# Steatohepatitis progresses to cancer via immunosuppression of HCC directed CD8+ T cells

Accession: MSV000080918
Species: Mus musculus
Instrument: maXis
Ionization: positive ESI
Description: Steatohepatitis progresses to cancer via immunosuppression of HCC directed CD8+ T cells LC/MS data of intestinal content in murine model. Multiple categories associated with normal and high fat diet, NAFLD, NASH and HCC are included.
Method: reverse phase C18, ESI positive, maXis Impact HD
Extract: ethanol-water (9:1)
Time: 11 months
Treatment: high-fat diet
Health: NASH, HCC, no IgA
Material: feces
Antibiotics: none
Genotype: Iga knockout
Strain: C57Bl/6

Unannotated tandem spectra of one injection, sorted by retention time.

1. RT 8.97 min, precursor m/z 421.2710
strong (>30%): 155.011 183.043
medium (5-30%): 97.102 98.980 117.068 156.012 163.147 173.022 215.181 241.201 293.222 332.265 363.344 404.340 419.208 419.312 419.386
weak (<5%): 149.121 203.105 351.246 385.310 410.788 419.276

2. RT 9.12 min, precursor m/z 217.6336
strong (>30%): 131.002 149.011 167.021 197.122 206.126
medium (5-30%): 81.067 91.052 93.040 95.084 109.101 112.984 121.098 125.073 133.098 151.144 185.038 202.009 208.118 215.136
weak (<5%): 97.097 107.083 117.070 123.114 172.026 204.204

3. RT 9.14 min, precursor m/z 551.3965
strong (>30%): 374.259 374.760
medium (5-30%): 131.001 149.012 197.119 206.125 243.144 319.196 337.205 375.266 551.398

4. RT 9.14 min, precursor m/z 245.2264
strong (>30%): 245.227
medium (5-30%): 85.098 91.053 121.100 124.084 137.133 142.034 149.128 157.062 161.130 163.135 163.987 164.988 171.138 172.118 173.133 175.147 182.996 193.024 198.128 204.109 205.042 205.111 206.125 231.122
weak (<5%): 81.063

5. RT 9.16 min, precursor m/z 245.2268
strong (>30%): 245.229
medium (5-30%): 81.068 95.081 96.089 120.087 121.098 132.075 147.116 164.983 175.148 189.166 190.169 205.100 206.100
weak (<5%): 98.980 106.048 122.106 130.999 132.005 133.099 149.130 151.141 161.124 162.136 163.137 174.967 207.774 242.761

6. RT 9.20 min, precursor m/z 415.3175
strong (>30%): 245.228 263.238 337.277
medium (5-30%): 81.068 95.084 97.102 109.099 123.117 133.100 147.117 149.129 163.150 165.165 246.230 264.240 281.250 355.291
weak (<5%): 95.068 121.100 135.115 137.128 151.142 161.131 177.150 199.133 221.197

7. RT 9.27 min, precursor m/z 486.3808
strong (>30%): 132.101
medium (5-30%): 86.095 130.087 133.103 313.277
weak (<5%): 340.287 350.344

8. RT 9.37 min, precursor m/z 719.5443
strong (>30%): 377.268
medium (5-30%): 184.074 365.266 368.259 374.260 378.272
weak (<5%): 366.271 545.397

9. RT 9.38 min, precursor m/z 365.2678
strong (>30%): 365.268
medium (5-30%): 363.253 363.372
weak (<5%): 95.081 113.021 131.005 143.087 152.073 179.133 197.131 198.936 237.151 238.204 247.112 257.807 263.239 269.936 272.167 283.214 287.142 307.182 307.313 309.148 313.216 317.179 319.196 321.224 325.183 328.229 329.248 331.258 337.206 341.252 342.183 343.206 347.684

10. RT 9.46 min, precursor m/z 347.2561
strong (>30%): 347.255
medium (5-30%): 112.026 149.011 331.214
weak (<5%): 95.081 102.089 112.985 113.064 113.132 121.028 123.118 130.998 133.102 139.069 164.148 167.021 171.170 178.999 180.938 186.082 193.802 200.124 223.046 231.147 239.235 248.242 248.775 276.264 280.293 295.198 301.216 313.275 314.199 332.222 333.216 334.088

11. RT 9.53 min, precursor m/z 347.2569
strong (>30%): 347.256
medium (5-30%): 112.027 223.052 231.144 239.238 313.273 314.277 331.286
weak (<5%): 85.099 90.013 95.084 99.118 109.099 121.032 123.117 131.000 135.115 149.011 151.146 240.237 257.245 295.197 296.199 301.215 313.206 331.214 332.225 332.285 345.246 345.288 345.684

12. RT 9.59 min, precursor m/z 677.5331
strong (>30%): 347.257
medium (5-30%): 348.259 349.267 350.260 353.267

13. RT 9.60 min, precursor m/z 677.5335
strong (>30%): 347.257
medium (5-30%): 348.259 349.267 353.268
weak (<5%): 350.261

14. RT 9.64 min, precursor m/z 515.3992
strong (>30%): 350.259 350.760
medium (5-30%): 106.064 142.025 223.049 231.142 295.198 313.205 331.215 332.217 351.263 387.239 515.397
weak (<5%): 131.000

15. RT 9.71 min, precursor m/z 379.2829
strong (>30%): 379.284
medium (5-30%): 377.264
weak (<5%): 85.098 105.068 109.098 121.031 131.003 137.037 141.130 142.969 150.103 153.154 161.096 175.007 199.006 223.042 231.144 241.246 244.151 252.202 258.939 261.249 271.235 304.831 307.269 350.977 358.242 358.768 359.244 359.740 360.235 363.235 363.305 376.045

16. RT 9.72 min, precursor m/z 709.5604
strong (>30%): 353.267 379.283
medium (5-30%): 354.271 363.267 380.286

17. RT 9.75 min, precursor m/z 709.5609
strong (>30%): 353.267 379.283
medium (5-30%): 354.270 363.267 380.289 528.409
weak (<5%): 528.906

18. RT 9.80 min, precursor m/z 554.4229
strong (>30%): 376.274 376.778
medium (5-30%): 131.001 223.051 244.153 321.211 339.221 340.220 377.283 554.422
weak (<5%): 112.029 357.233 552.399

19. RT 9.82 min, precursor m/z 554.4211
strong (>30%): 376.274 376.774
medium (5-30%): 112.027 223.045 244.154 321.215 339.222 377.282 554.422
weak (<5%): 121.032 340.224

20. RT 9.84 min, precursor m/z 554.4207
strong (>30%): 244.151 376.275 376.776
medium (5-30%): 112.027 223.050 321.213 339.222 357.229 377.279 554.423
weak (<5%): 207.132

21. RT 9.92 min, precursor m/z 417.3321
strong (>30%): 265.253 339.290 357.300
medium (5-30%): 95.084 121.099 135.114 137.128 185.147 247.241 248.241 266.260 339.250 340.291 358.304
weak (<5%): 122.104 149.127 283.266 415.285

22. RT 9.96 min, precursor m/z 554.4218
strong (>30%): 376.274 376.777
medium (5-30%): 244.149 339.221 357.229 377.277 554.418
weak (<5%): 130.998 396.788

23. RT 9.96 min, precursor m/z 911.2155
strong (>30%): 376.275 376.777 554.421 554.924
medium (5-30%): 244.153 339.221 377.277 555.424
weak (<5%): 207.133 321.211 357.231 556.431

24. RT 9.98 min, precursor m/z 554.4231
strong (>30%): 339.222 376.276 376.775
medium (5-30%): 131.001 244.150 321.213 340.226 357.231 377.274 395.246 554.420
weak (<5%): 149.012 223.050 377.779 378.272

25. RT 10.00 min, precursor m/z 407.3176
strong (>30%): 407.317
medium (5-30%): 81.065 133.104 135.114 163.148 231.211 265.253 297.267 315.268 333.272 385.263 385.763 386.266 389.308 405.290
weak (<5%): 85.097 93.067 106.139 137.130 144.955 153.022 171.136 172.138 173.225 175.160 187.151 190.123 193.008 217.189 219.164 247.030 287.237 288.251 316.299 335.242 373.282

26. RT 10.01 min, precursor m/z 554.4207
strong (>30%): 376.274 376.776
medium (5-30%): 244.151 321.209 339.220 340.225 357.229 377.276 554.422
weak (<5%): 207.134

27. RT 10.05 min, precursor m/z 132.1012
strong (>30%): 86.095 132.101
weak (<5%): 86.027

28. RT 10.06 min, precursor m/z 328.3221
strong (>30%): 328.322
medium (5-30%): 81.067 91.057 171.141 179.175 245.233 263.233 309.276 311.296
weak (<5%): 83.083 86.103 105.068 109.099 125.097 133.100 145.102 157.120 177.162 182.165 184.144 187.012 195.145 197.129 201.052 207.118 231.979 247.245 252.220 256.085 264.249 267.266 280.150 281.249 294.142 310.281 326.263

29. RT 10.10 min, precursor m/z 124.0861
strong (>30%): 124.086
weak (<5%): 107.049

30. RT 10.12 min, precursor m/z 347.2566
strong (>30%): 347.257
medium (5-30%): 345.241
